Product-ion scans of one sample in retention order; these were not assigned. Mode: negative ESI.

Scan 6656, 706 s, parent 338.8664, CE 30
{"productMz": [102.9482, 146.9381], "abundance": [100.0, 78.5]}

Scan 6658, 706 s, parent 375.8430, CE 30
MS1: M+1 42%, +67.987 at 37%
{"productMz": [173.8703, 217.8628], "abundance": [73.2, 100.0]}

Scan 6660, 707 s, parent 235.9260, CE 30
{"productMz": [101.9404, 102.9484], "abundance": [75.2, 100.0]}

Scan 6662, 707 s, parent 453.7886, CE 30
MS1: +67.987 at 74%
{"productMz": [217.8601, 263.8668], "abundance": [100.0, 97.5]}

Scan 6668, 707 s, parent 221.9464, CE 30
{"productMz": [101.9407], "abundance": [100.0]}

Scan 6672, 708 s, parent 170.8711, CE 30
{"productMz": [125.8728], "abundance": [100.0]}

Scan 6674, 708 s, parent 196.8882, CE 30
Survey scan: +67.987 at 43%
{"productMz": [152.8960], "abundance": [100.0]}

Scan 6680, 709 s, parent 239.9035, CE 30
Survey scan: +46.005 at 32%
{"productMz": [118.9006], "abundance": [100.0]}

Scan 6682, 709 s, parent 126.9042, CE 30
{"productMz": [126.9048], "abundance": [100.0]}

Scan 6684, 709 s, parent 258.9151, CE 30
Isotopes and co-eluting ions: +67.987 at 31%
{"productMz": [102.9477], "abundance": [100.0]}

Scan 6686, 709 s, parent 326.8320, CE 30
{"productMz": [136.9092, 146.9355], "abundance": [100.0, 74.0]}

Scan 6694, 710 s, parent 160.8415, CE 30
{"productMz": [151.5717], "abundance": [100.0]}

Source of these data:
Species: Ipomoea batatas
Instrument: Shimadzu LCMS-9030
Method: reversed-phase C18, negative mode, Shimadzu LCMS-9030 qTOF
Extract: 80% methanol
Material: leaves
Strain: Atacama
Sample: sample source: leaves Biological Replication
Title: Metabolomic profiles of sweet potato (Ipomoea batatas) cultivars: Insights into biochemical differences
